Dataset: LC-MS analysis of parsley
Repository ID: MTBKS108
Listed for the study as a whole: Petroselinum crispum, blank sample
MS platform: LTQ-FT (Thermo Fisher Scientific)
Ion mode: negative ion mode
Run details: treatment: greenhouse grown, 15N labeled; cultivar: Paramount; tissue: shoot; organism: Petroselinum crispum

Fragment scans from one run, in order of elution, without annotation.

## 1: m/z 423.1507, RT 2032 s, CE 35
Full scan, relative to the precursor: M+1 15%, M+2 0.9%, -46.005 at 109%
Product m/z | 131.0322 | 143.0767 | 157.1206 | 161.0479 | 173.0576 | 175.0445 | 181.1068 | 190.9020 | 192.9685 | 214.9626 | 235.1739 | 241.0346 | 243.1209 | 247.1258 | 259.1237 | 261.2828 | 291.1594 | 305.2190 | 335.0485 | 337.2042 | 347.2340 | 361.1964 | 363.1897 | 376.1654 | 377.1113 | 379.1801 | 387.2873 | 405.2016
INTENSITY | 86 | 31 | 167 | 83 | 288 | 401 | 33 | 37 | 42 | 59 | 54 | 30 | 35 | 73 | 31 | 121 | 144 | 112 | 89 | 51 | 46 | 97 | 510 | 56 | 135 | 76 | 126 | 1000

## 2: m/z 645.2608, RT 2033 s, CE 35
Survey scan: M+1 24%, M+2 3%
Product m/z | 307.2316 | 451.3246 | 469.2828 | 483.2245 | 565.3615 | 583.3600 | 585.3233 | 609.3776 | 627.3306
INTENSITY | 107 | 83 | 861 | 29 | 49 | 24 | 78 | 62 | 1000

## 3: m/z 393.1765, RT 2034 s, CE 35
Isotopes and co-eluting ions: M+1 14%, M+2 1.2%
Product m/z | 143.0331 | 160.8863 | 178.9717 | 283.2748 | 300.1795 | 313.2071 | 331.1195 | 345.1566 | 347.1393 | 348.1508 | 375.1308
INTENSITY | 37 | 44 | 452 | 22 | 82 | 56 | 52 | 122 | 1000 | 82 | 36

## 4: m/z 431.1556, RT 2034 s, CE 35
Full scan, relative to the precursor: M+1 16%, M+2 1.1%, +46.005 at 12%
Product m/z | 125.0342 | 131.0517 | 143.0595 | 148.9018 | 149.9854 | 160.9827 | 178.9740 | 191.0696 | 192.0861 | 220.8863 | 233.1343 | 251.0104 | 293.1144 | 299.1012 | 300.1960
INTENSITY | 26 | 288 | 86 | 819 | 57 | 73 | 108 | 346 | 31 | 49 | 59 | 81 | 53 | 1000 | 196

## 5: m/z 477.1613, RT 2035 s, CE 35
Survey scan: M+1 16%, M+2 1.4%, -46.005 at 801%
Product m/z | 143.0901 | 148.9458 | 178.7837 | 180.9460 | 182.8217 | 199.0764 | 201.1736 | 204.9677 | 235.2435 | 253.0659 | 261.1215 | 275.1196 | 279.0894 | 291.1968 | 296.9754 | 313.0124 | 315.1605 | 327.2173 | 345.1184 | 347.1226 | 361.2053 | 387.2924 | 397.3579 | 399.2906 | 417.2236 | 431.1698 | 433.1126 | 459.1591
INTENSITY | 120 | 73 | 41 | 130 | 137 | 74 | 60 | 47 | 47 | 58 | 77 | 278 | 119 | 58 | 64 | 53 | 173 | 147 | 529 | 91 | 79 | 69 | 62 | 63 | 78 | 260 | 43 | 1000

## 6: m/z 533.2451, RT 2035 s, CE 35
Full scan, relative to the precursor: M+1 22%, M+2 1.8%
Product m/z | 487.2169 | 515.2192
INTENSITY | 1000 | 24

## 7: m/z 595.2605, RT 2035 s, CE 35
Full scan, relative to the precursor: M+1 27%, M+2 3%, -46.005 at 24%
Product m/z | 529.2078 | 549.2140 | 551.2950 | 577.0184
INTENSITY | 27 | 1000 | 44 | 28

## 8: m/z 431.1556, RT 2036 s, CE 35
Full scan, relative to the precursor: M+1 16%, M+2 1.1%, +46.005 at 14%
Product m/z | 125.0401 | 130.9209 | 131.9903 | 143.0350 | 148.9204 | 150.1162 | 178.8324 | 191.0960 | 192.0657 | 220.8257 | 233.0222 | 250.9327 | 251.9496 | 293.1732 | 299.1069 | 300.1838
INTENSITY | 42 | 238 | 50 | 80 | 1000 | 78 | 98 | 263 | 47 | 61 | 46 | 119 | 37 | 49 | 831 | 509

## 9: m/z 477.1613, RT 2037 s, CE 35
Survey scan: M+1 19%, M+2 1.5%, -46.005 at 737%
Product m/z | 153.0256 | 170.9648 | 183.1450 | 202.8640 | 232.9310 | 243.1745 | 257.0926 | 260.8910 | 275.1483 | 309.1168 | 315.1978 | 319.0910 | 323.1766 | 343.3395 | 345.2623 | 351.1216 | 375.3773 | 383.1383 | 387.0161 | 389.1487 | 399.0350 | 417.5063 | 430.4721 | 431.3402 | 433.3942 | 447.3170 | 457.2596 | 459.2491
INTENSITY | 158 | 86 | 78 | 97 | 112 | 116 | 642 | 106 | 95 | 84 | 248 | 78 | 95 | 86 | 686 | 78 | 68 | 80 | 242 | 92 | 61 | 160 | 78 | 320 | 122 | 111 | 228 | 1000

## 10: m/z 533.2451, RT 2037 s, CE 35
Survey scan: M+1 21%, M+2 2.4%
Product m/z | 487.1796
INTENSITY | 1000

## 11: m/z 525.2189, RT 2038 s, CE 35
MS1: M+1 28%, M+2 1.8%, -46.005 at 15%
Product m/z | 174.9534 | 217.1658 | 241.1893 | 251.2229 | 311.2211 | 335.2034 | 336.1403 | 337.1689 | 347.3068 | 351.4073 | 365.2577 | 395.2396 | 405.1122 | 409.2249 | 411.3573 | 421.2060 | 431.1483 | 447.2470 | 465.1330 | 467.3033 | 481.2686 | 483.3470 | 490.5797 | 491.2772 | 497.3565 | 508.5441 | 509.2983
INTENSITY | 63 | 24 | 69 | 30 | 27 | 43 | 45 | 59 | 350 | 245 | 188 | 40 | 31 | 52 | 22 | 81 | 23 | 63 | 43 | 140 | 1000 | 58 | 22 | 48 | 21 | 156 | 534

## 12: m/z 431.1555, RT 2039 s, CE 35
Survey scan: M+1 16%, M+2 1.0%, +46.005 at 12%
Product m/z | 125.0437 | 130.9983 | 132.0505 | 143.0098 | 148.8982 | 150.0864 | 160.9969 | 178.9225 | 191.0348 | 191.9953 | 221.0238 | 233.0336 | 250.8072 | 293.0476 | 299.0657 | 300.0461
INTENSITY | 55 | 276 | 22 | 94 | 801 | 44 | 62 | 89 | 350 | 22 | 72 | 44 | 80 | 46 | 1000 | 160

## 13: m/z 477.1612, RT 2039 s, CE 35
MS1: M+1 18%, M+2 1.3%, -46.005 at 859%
Product m/z | 148.8522 | 164.9839 | 169.0057 | 173.1274 | 182.7883 | 221.0855 | 223.2031 | 257.0780 | 273.1322 | 275.1185 | 293.0873 | 314.6905 | 315.3534 | 345.2230 | 347.2402 | 360.9669 | 381.3607 | 391.2950 | 401.0826 | 413.2771 | 415.1610 | 417.4018 | 431.1382 | 433.2783 | 441.4088 | 457.2156 | 458.4233 | 459.2391
INTENSITY | 107 | 449 | 112 | 125 | 159 | 150 | 190 | 962 | 126 | 443 | 382 | 170 | 135 | 497 | 464 | 91 | 92 | 134 | 143 | 107 | 198 | 127 | 848 | 431 | 219 | 469 | 126 | 1000

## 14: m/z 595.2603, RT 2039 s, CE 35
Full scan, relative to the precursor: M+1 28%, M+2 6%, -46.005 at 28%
Product m/z | 549.2602 | 551.1506
INTENSITY | 1000 | 44

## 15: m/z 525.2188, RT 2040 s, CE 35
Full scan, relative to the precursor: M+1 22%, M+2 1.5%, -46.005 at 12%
Product m/z | 156.9382 | 161.0497 | 187.0625 | 213.0831 | 215.0475 | 225.1732 | 256.8957 | 309.0411 | 323.1409 | 335.1495 | 335.9612 | 337.0959 | 347.2002 | 351.3351 | 365.2314 | 391.2226 | 405.1469 | 409.1728 | 421.2421 | 437.1309 | 447.3751 | 461.2544 | 466.3527 | 467.2399 | 481.1924 | 483.3344 | 490.8751 | 509.2311
INTENSITY | 24 | 35 | 28 | 29 | 28 | 22 | 24 | 35 | 30 | 75 | 44 | 29 | 585 | 158 | 328 | 32 | 36 | 46 | 56 | 27 | 76 | 27 | 27 | 91 | 1000 | 55 | 30 | 682

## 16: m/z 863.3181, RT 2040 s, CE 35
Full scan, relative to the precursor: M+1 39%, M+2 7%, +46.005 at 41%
Product m/z | 313.8941 | 327.2599 | 381.2105 | 407.4811 | 419.2570 | 431.0402 | 475.0753 | 479.2231 | 486.2117 | 487.3463 | 505.5670 | 543.1064 | 544.3399 | 545.3422 | 553.1465 | 622.8687 | 631.3723 | 651.1951 | 701.3202 | 729.3364 | 742.9181 | 748.4667 | 775.1275 | 796.7964 | 803.4163 | 819.3046 | 845.2723
INTENSITY | 118 | 136 | 116 | 91 | 339 | 909 | 355 | 180 | 198 | 127 | 126 | 312 | 394 | 544 | 191 | 73 | 213 | 100 | 297 | 83 | 298 | 107 | 107 | 294 | 100 | 1000 | 567

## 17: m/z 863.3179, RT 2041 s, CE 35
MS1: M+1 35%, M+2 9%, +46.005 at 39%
Product m/z | 344.9024 | 423.2464 | 427.0818 | 429.9304 | 431.1677 | 455.3306 | 481.2652 | 511.4706 | 540.9835 | 543.3916 | 544.0419 | 545.0368 | 627.2504 | 637.1488 | 647.3337 | 687.4216 | 690.9852 | 701.3360 | 707.6820 | 727.2209 | 733.3688 | 757.2747 | 773.2322 | 803.3837 | 814.9920 | 819.2433 | 826.8953 | 845.2985
INTENSITY | 121 | 112 | 213 | 122 | 191 | 172 | 152 | 399 | 152 | 132 | 141 | 419 | 272 | 131 | 132 | 212 | 256 | 464 | 122 | 565 | 309 | 172 | 308 | 520 | 364 | 939 | 212 | 1000

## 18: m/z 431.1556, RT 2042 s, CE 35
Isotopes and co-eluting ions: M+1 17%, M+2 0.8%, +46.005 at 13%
Product m/z | 124.9938 | 126.0539 | 130.9790 | 132.1352 | 138.9344 | 143.0171 | 144.0678 | 148.8871 | 150.0673 | 151.0470 | 160.9675 | 162.9543 | 178.8852 | 181.0277 | 191.0776 | 192.0899 | 193.0186 | 221.2182 | 222.9908 | 233.2385 | 250.8414 | 252.9360 | 265.3305 | 292.9549 | 299.1016 | 300.1364 | 301.1833 | 415.1704
INTENSITY | 65 | 39 | 328 | 71 | 47 | 89 | 43 | 1000 | 391 | 165 | 243 | 45 | 77 | 55 | 213 | 180 | 76 | 55 | 42 | 67 | 90 | 68 | 37 | 54 | 460 | 974 | 934 | 79

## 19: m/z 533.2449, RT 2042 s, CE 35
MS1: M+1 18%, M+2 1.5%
Product m/z | 487.1273 | 488.3638
INTENSITY | 30 | 1000

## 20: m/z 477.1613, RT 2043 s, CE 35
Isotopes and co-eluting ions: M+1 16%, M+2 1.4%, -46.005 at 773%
Product m/z | 153.1158 | 195.1940 | 214.9955 | 256.2375 | 257.2317 | 258.1766 | 271.3069 | 272.2918 | 275.1327 | 276.0910 | 298.9719 | 301.3495 | 315.8431 | 345.2921 | 346.3893 | 382.1678 | 389.9205 | 392.0922 | 398.2296 | 418.1974 | 419.3030 | 432.2672 | 433.1647 | 434.2313 | 442.3666 | 447.1275 | 459.1082 | 460.2206
INTENSITY | 119 | 55 | 46 | 60 | 138 | 47 | 108 | 57 | 117 | 82 | 49 | 49 | 296 | 145 | 394 | 98 | 62 | 52 | 99 | 125 | 91 | 1000 | 165 | 110 | 68 | 89 | 76 | 336

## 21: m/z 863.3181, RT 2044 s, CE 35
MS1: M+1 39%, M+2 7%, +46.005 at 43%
Product m/z | 365.4061 | 387.1860 | 412.1923 | 431.3491 | 526.9890 | 535.1857 | 543.2144 | 544.7211 | 545.4424 | 547.4752 | 631.0516 | 643.0683 | 661.5636 | 687.0676 | 701.3295 | 713.6956 | 727.4496 | 741.4996 | 773.4415 | 809.5306 | 815.3345 | 817.2784 | 819.2796 | 832.0604 | 845.3481
INTENSITY | 736 | 110 | 134 | 819 | 98 | 207 | 239 | 434 | 362 | 159 | 170 | 457 | 194 | 151 | 255 | 239 | 276 | 207 | 493 | 110 | 585 | 231 | 479 | 146 | 1000

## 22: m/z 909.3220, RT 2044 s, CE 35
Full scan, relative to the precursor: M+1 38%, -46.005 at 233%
Product m/z | 460.3143 | 469.0083 | 477.0873 | 485.0274 | 536.4008 | 581.3279 | 585.3395 | 599.2224 | 603.1576 | 608.1653 | 609.2247 | 679.2368 | 686.0463 | 691.2612 | 727.1442 | 733.2433 | 757.4100 | 763.3279 | 777.2379 | 777.8581 | 787.2042 | 819.0276 | 833.1954 | 847.4153 | 864.8288 | 891.3164
INTENSITY | 350 | 246 | 218 | 566 | 350 | 883 | 264 | 729 | 184 | 799 | 363 | 614 | 217 | 268 | 152 | 157 | 656 | 118 | 1000 | 123 | 362 | 184 | 184 | 135 | 202 | 500

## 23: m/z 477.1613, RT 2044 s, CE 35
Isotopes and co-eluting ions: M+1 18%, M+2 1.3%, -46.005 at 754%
Product m/z | 165.0150 | 184.1758 | 187.0629 | 234.1826 | 244.9164 | 258.0265 | 268.2956 | 275.0916 | 311.1080 | 316.0767 | 345.1956 | 346.0409 | 348.2253 | 363.0808 | 367.3004 | 367.9586 | 388.3629 | 390.3547 | 391.8191 | 416.1003 | 418.2027 | 424.2836 | 432.1427 | 434.2319 | 436.3825 | 442.3351 | 459.2609 | 460.3237
INTENSITY | 57 | 60 | 124 | 89 | 78 | 148 | 50 | 191 | 160 | 64 | 172 | 84 | 127 | 72 | 71 | 107 | 62 | 171 | 72 | 148 | 157 | 74 | 1000 | 102 | 198 | 69 | 134 | 854

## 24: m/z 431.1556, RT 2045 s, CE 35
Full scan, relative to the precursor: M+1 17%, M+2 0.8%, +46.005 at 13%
Product m/z | 126.0920 | 130.9686 | 131.9857 | 132.9738 | 138.9795 | 143.0427 | 144.1022 | 148.8578 | 149.9706 | 150.8933 | 161.0508 | 179.0447 | 181.0589 | 191.0397 | 193.1429 | 233.0103 | 234.2290 | 251.1774 | 251.9556 | 252.8524 | 293.1399 | 293.9727 | 299.1241 | 300.1474 | 301.1450 | 343.1355 | 414.1392 | 415.2812
INTENSITY | 43 | 308 | 68 | 65 | 45 | 95 | 45 | 912 | 358 | 170 | 160 | 89 | 51 | 318 | 97 | 39 | 33 | 66 | 42 | 32 | 32 | 35 | 434 | 1000 | 940 | 35 | 32 | 98

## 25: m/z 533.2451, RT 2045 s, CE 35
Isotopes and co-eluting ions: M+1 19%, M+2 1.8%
Product m/z | 487.7293 | 488.3494 | 498.1985
INTENSITY | 113 | 1000 | 27

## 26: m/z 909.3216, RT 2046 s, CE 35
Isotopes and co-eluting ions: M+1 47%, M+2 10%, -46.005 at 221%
Product m/z | 365.2386 | 477.1428 | 478.4516 | 484.7441 | 537.4565 | 546.9788 | 550.9902 | 566.9220 | 573.0748 | 577.3284 | 609.3290 | 669.5060 | 715.5472 | 774.8730 | 775.9417 | 777.1082 | 873.0295 | 891.8816
INTENSITY | 132 | 918 | 230 | 1000 | 209 | 295 | 205 | 591 | 162 | 161 | 176 | 205 | 161 | 390 | 379 | 434 | 234 | 395

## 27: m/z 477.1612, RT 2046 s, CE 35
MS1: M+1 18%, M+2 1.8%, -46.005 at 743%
Product m/z | 149.1411 | 153.1665 | 165.1533 | 194.9038 | 214.9039 | 232.8231 | 254.3013 | 274.9591 | 294.2589 | 315.8139 | 334.2701 | 345.3188 | 357.0446 | 360.1209 | 388.2794 | 389.1632 | 390.1313 | 401.2044 | 404.1047 | 417.3067 | 432.1827 | 434.1616 | 447.9833 | 449.4218 | 457.0565 | 459.3091 | 460.3506 | 461.1833
INTENSITY | 115 | 55 | 127 | 70 | 56 | 156 | 50 | 66 | 91 | 78 | 65 | 75 | 113 | 209 | 108 | 58 | 102 | 72 | 82 | 55 | 1000 | 95 | 61 | 150 | 100 | 78 | 267 | 70

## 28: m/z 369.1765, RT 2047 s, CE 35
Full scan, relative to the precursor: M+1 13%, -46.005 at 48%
Product m/z | 120.9877 | 203.0850 | 281.1756 | 295.1874 | 311.2012 | 323.2384 | 325.3776 | 354.1070
INTENSITY | 126 | 141 | 489 | 118 | 139 | 1000 | 296 | 543

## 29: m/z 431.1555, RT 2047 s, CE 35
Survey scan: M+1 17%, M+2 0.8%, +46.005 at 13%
Product m/z | 125.0173 | 125.9417 | 130.9519 | 131.9924 | 132.9556 | 139.0022 | 142.9526 | 144.0137 | 148.9364 | 150.0104 | 151.0328 | 160.8396 | 178.9516 | 180.2236 | 191.0642 | 192.0888 | 193.1616 | 223.1728 | 233.1003 | 250.9527 | 251.9923 | 295.2428 | 299.1059 | 300.1743 | 301.1888 | 389.3519 | 414.3003 | 415.2181
INTENSITY | 47 | 25 | 247 | 94 | 30 | 39 | 84 | 46 | 804 | 274 | 89 | 134 | 56 | 38 | 312 | 234 | 40 | 27 | 41 | 87 | 45 | 25 | 492 | 1000 | 490 | 61 | 40 | 90

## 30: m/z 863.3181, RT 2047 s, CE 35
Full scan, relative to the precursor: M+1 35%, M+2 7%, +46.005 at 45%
Product m/z | 262.0379 | 344.9236 | 376.1709 | 388.4507 | 468.2667 | 471.2261 | 484.1077 | 490.3606 | 509.4773 | 540.1250 | 568.0289 | 580.2746 | 659.6114 | 675.4789 | 681.9977 | 778.1235 | 820.0551 | 824.7025 | 828.4293 | 834.1616 | 841.2734 | 847.0871
INTENSITY | 283 | 289 | 809 | 155 | 232 | 250 | 327 | 327 | 180 | 1000 | 423 | 213 | 495 | 409 | 368 | 417 | 902 | 303 | 270 | 647 | 614 | 193

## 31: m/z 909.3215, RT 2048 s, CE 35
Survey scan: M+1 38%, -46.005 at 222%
Product m/z | 345.3730 | 362.9245 | 477.0679 | 485.1212 | 537.2533 | 629.3630 | 775.2558 | 776.2993 | 777.1091 | 810.5321 | 891.0963
INTENSITY | 118 | 92 | 242 | 92 | 151 | 92 | 92 | 59 | 1000 | 267 | 767

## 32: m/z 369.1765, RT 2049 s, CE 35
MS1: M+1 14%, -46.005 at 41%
Product m/z | 161.0845 | 166.9544 | 205.0599 | 206.9731 | 265.1017 | 281.0487 | 283.3179 | 309.1533 | 313.2119 | 323.1032 | 324.9996 | 326.0414 | 337.2188 | 341.2774 | 349.1127
INTENSITY | 51 | 124 | 137 | 57 | 101 | 1000 | 164 | 126 | 63 | 87 | 114 | 107 | 107 | 279 | 137

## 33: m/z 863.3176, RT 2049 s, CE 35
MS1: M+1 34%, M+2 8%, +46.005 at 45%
Product m/z | 409.3893 | 430.2295 | 431.2806 | 432.1608 | 451.1335 | 483.9364 | 485.8953 | 507.2399 | 510.3906 | 522.4346 | 570.2757 | 618.2706 | 688.8360 | 700.2223 | 728.7247 | 734.4013 | 744.9283 | 765.9493 | 805.6000 | 816.4629 | 820.2907 | 846.0928
INTENSITY | 56 | 210 | 430 | 175 | 235 | 98 | 245 | 287 | 125 | 140 | 125 | 96 | 203 | 133 | 85 | 210 | 105 | 173 | 91 | 145 | 1000 | 296

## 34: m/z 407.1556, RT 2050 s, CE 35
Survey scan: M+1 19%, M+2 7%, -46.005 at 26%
Product m/z | 143.8980 | 151.0377 | 181.2072 | 209.1264 | 227.2137 | 243.1202 | 245.2952 | 268.8047 | 284.2886 | 295.2948 | 297.1421 | 319.2466 | 342.9397 | 346.2827 | 347.2475 | 371.1893 | 377.2768 | 389.2188
INTENSITY | 170 | 297 | 508 | 465 | 226 | 142 | 442 | 321 | 434 | 184 | 230 | 1000 | 900 | 504 | 283 | 350 | 212 | 958

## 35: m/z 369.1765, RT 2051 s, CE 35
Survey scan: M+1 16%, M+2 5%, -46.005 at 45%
Product m/z | 122.8563 | 184.8991 | 212.8222 | 220.9449 | 226.8796 | 252.8801 | 261.0058 | 267.0178 | 268.1376 | 281.2820 | 283.2130 | 290.9680 | 295.3245 | 308.0847 | 313.3352 | 323.3198 | 324.3144 | 325.1730 | 337.2193 | 341.3013 | 351.1870 | 353.1046
INTENSITY | 140 | 218 | 125 | 372 | 232 | 290 | 200 | 264 | 308 | 310 | 186 | 214 | 357 | 218 | 250 | 450 | 280 | 805 | 171 | 1000 | 789 | 158

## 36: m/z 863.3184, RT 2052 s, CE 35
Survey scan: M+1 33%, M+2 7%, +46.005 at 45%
Product m/z | 267.2633 | 273.0998 | 429.8264 | 431.5021 | 432.2610 | 434.1859 | 521.4494 | 532.2462 | 538.2887 | 555.2528 | 570.3811 | 676.1657 | 702.1378 | 815.9168 | 845.5755 | 846.7610
INTENSITY | 380 | 490 | 349 | 902 | 1000 | 488 | 147 | 238 | 201 | 222 | 291 | 333 | 473 | 401 | 493 | 450

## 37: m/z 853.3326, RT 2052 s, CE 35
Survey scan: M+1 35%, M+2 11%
Product m/z | 257.2289 | 309.0889 | 336.9019 | 345.0202 | 355.2472 | 376.7060 | 377.3567 | 420.3835 | 421.0413 | 431.2744 | 508.7861 | 524.1785 | 543.1649 | 553.2355 | 569.3903 | 577.1741 | 661.0629 | 677.2723 | 679.5163 | 690.2905 | 703.1987 | 723.5040 | 763.4676 | 767.6505 | 775.3681 | 809.0797 | 817.1476 | 835.4153
INTENSITY | 96 | 105 | 96 | 142 | 230 | 424 | 329 | 95 | 305 | 1000 | 122 | 118 | 100 | 97 | 82 | 295 | 141 | 444 | 73 | 122 | 60 | 108 | 114 | 133 | 113 | 217 | 78 | 300

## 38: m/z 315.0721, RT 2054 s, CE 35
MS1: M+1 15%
Product m/z | 108.9913 | 135.0633 | 152.9477 | 168.0524
INTENSITY | 25 | 30 | 1000 | 21

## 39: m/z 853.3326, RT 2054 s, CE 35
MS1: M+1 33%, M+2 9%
Product m/z | 271.2295 | 319.2404 | 336.9049 | 377.1074 | 378.9166 | 420.8149 | 431.2954 | 469.4092 | 482.2047 | 490.7411 | 497.1888 | 505.4317 | 542.7923 | 585.2242 | 592.2548 | 597.1009 | 613.3140 | 639.2584 | 658.8779 | 677.3804 | 691.1898 | 691.9177 | 723.6227 | 735.0430 | 775.4276 | 789.1993 | 791.3115 | 835.1097
INTENSITY | 101 | 96 | 294 | 344 | 115 | 81 | 1000 | 265 | 72 | 64 | 73 | 69 | 104 | 69 | 101 | 91 | 190 | 240 | 63 | 82 | 200 | 109 | 195 | 195 | 227 | 160 | 171 | 423

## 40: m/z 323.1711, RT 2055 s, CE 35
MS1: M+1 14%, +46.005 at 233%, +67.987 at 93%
Product m/z | 97.0123 | 100.9646 | 112.9632 | 118.9589 | 130.9674 | 143.0012 | 149.0482 | 158.9256 | 160.9745 | 179.0007 | 304.9662 | 307.2408
INTENSITY | 23 | 187 | 206 | 188 | 57 | 209 | 33 | 68 | 1000 | 125 | 35 | 33

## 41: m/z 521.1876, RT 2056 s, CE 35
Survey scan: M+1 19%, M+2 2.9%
Product m/z | 156.9942 | 172.9849 | 175.0424 | 191.0030 | 192.9568 | 235.0999 | 315.2273 | 317.3440 | 327.2788 | 337.2075 | 343.3777 | 355.2769 | 359.0826 | 379.3870 | 389.2612 | 403.2217 | 405.0831 | 439.3074 | 441.1899 | 459.0631 | 461.2836 | 463.1904 | 475.1895 | 477.1456 | 485.1957 | 492.8306 | 502.3193 | 503.2088
INTENSITY | 165 | 213 | 243 | 56 | 85 | 74 | 38 | 90 | 35 | 142 | 37 | 177 | 82 | 38 | 50 | 342 | 295 | 53 | 44 | 87 | 652 | 40 | 167 | 299 | 306 | 113 | 83 | 1000

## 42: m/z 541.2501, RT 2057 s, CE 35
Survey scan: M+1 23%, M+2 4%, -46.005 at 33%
Product m/z | 179.0280 | 319.2219 | 325.1722 | 353.2709 | 365.2054 | 379.1990 | 421.2372 | 461.2042 | 479.2480 | 481.2719 | 489.1978 | 493.2053 | 495.3188 | 497.1490 | 499.3563 | 505.1976 | 507.2897 | 523.3968 | 524.3041
INTENSITY | 23 | 21 | 29 | 38 | 54 | 72 | 29 | 25 | 67 | 29 | 73 | 29 | 1000 | 120 | 41 | 26 | 49 | 107 | 23

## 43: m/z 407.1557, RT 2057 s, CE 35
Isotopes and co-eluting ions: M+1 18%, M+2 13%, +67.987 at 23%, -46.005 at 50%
Product m/z | 122.9218 | 165.2127 | 177.0316 | 200.9863 | 206.8771 | 216.9811 | 227.2253 | 237.2672 | 241.0034 | 243.1470 | 245.1753 | 262.8321 | 273.0824 | 275.0887 | 282.8430 | 315.1577 | 319.1358 | 345.0357 | 345.9096 | 347.1848 | 359.3138 | 361.3194 | 362.2605 | 363.1705 | 371.3862 | 377.0932 | 389.1936 | 392.3305
INTENSITY | 69 | 163 | 78 | 54 | 135 | 54 | 469 | 77 | 83 | 82 | 323 | 78 | 132 | 308 | 173 | 74 | 87 | 54 | 83 | 132 | 245 | 687 | 125 | 497 | 165 | 58 | 1000 | 116

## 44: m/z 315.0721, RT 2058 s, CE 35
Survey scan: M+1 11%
Product m/z | 108.9894 | 134.9614 | 152.9507
INTENSITY | 29 | 35 | 1000

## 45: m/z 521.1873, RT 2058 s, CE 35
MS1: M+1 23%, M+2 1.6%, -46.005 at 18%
Product m/z | 157.1174 | 173.0619 | 175.1279 | 191.0284 | 193.0991 | 214.9273 | 235.0978 | 283.1116 | 315.1209 | 323.1782 | 337.1197 | 341.2898 | 355.0600 | 359.2969 | 403.1507 | 405.2500 | 415.4662 | 421.2798 | 443.4785 | 449.2648 | 461.1373 | 463.2358 | 475.0605 | 477.1524 | 482.1936 | 483.2153 | 485.1606 | 503.2190
INTENSITY | 109 | 133 | 389 | 53 | 174 | 79 | 83 | 40 | 38 | 36 | 167 | 37 | 278 | 99 | 299 | 341 | 62 | 38 | 39 | 76 | 439 | 83 | 54 | 241 | 60 | 91 | 243 | 1000

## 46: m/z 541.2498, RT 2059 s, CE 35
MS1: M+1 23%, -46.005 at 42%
Product m/z | 325.1038 | 365.3132 | 378.4340 | 379.3391 | 461.0753 | 479.1890 | 488.9410 | 495.3694 | 497.2849 | 505.1431 | 507.2029 | 522.8232 | 523.4505 | 532.8386
INTENSITY | 24 | 43 | 23 | 104 | 22 | 90 | 72 | 1000 | 96 | 21 | 41 | 63 | 133 | 29

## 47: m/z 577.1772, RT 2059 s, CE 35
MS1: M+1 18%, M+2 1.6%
Product m/z | 269.1676 | 383.2334 | 401.1881 | 443.1918 | 445.2941 | 459.2828 | 461.2750 | 515.1339 | 517.2261 | 531.1578 | 533.2455 | 541.2836 | 559.2193
INTENSITY | 186 | 230 | 354 | 26 | 38 | 32 | 21 | 147 | 240 | 42 | 98 | 91 | 1000

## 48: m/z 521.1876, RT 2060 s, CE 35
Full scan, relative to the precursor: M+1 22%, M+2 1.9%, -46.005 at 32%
Product m/z | 157.0261 | 172.9997 | 174.9251 | 190.9355 | 193.0895 | 214.9749 | 234.9337 | 243.0890 | 299.1614 | 306.1843 | 337.1852 | 345.1799 | 355.2708 | 359.1087 | 367.3427 | 389.3068 | 403.1967 | 405.2283 | 415.3065 | 433.3660 | 461.2715 | 463.1855 | 475.1988 | 477.4026 | 484.2139 | 485.3611 | 489.4594 | 503.2787
INTENSITY | 121 | 124 | 267 | 78 | 69 | 68 | 52 | 48 | 42 | 27 | 138 | 61 | 81 | 100 | 50 | 39 | 163 | 119 | 63 | 54 | 626 | 146 | 56 | 45 | 44 | 71 | 37 | 1000

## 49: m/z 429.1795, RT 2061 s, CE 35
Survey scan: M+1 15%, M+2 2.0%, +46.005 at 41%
Product m/z | 130.1252 | 205.0444 | 212.9291 | 222.7915 | 238.9834 | 247.0688 | 249.2143 | 253.2219 | 257.1900 | 267.2201 | 268.1969 | 283.2552 | 287.3142 | 290.9910 | 293.0701 | 299.2899 | 310.9150 | 336.8182 | 339.2455 | 350.9283 | 369.2241 | 371.2257 | 381.3544 | 383.1575 | 385.2011 | 411.2637
INTENSITY | 24 | 40 | 31 | 23 | 22 | 31 | 75 | 52 | 123 | 687 | 24 | 144 | 25 | 22 | 72 | 22 | 96 | 25 | 256 | 27 | 166 | 27 | 159 | 207 | 186 | 1000

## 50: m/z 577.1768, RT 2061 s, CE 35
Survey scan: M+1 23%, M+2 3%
Product m/z | 269.0781 | 365.2421 | 383.2179 | 401.1297 | 445.1937 | 459.1922 | 515.1208 | 517.2328 | 530.7598 | 533.1174 | 541.3042 | 559.2428
INTENSITY | 115 | 21 | 171 | 401 | 34 | 21 | 105 | 211 | 27 | 53 | 97 | 1000

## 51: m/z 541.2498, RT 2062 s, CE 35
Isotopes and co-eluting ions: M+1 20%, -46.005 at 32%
Product m/z | 203.2197 | 205.0922 | 273.0881 | 283.2012 | 309.1570 | 325.1588 | 331.1308 | 343.1597 | 347.3818 | 353.3403 | 361.3369 | 362.9368 | 365.3341 | 379.2790 | 426.9799 | 451.3561 | 453.3113 | 461.0729 | 476.8853 | 479.2277 | 481.4400 | 489.2060 | 495.2808 | 497.1492 | 507.3240 | 522.2665 | 523.2438 | 532.4090
INTENSITY | 25 | 26 | 24 | 41 | 29 | 83 | 28 | 86 | 23 | 60 | 27 | 28 | 642 | 296 | 44 | 27 | 33 | 40 | 51 | 93 | 44 | 62 | 1000 | 201 | 79 | 24 | 391 | 20
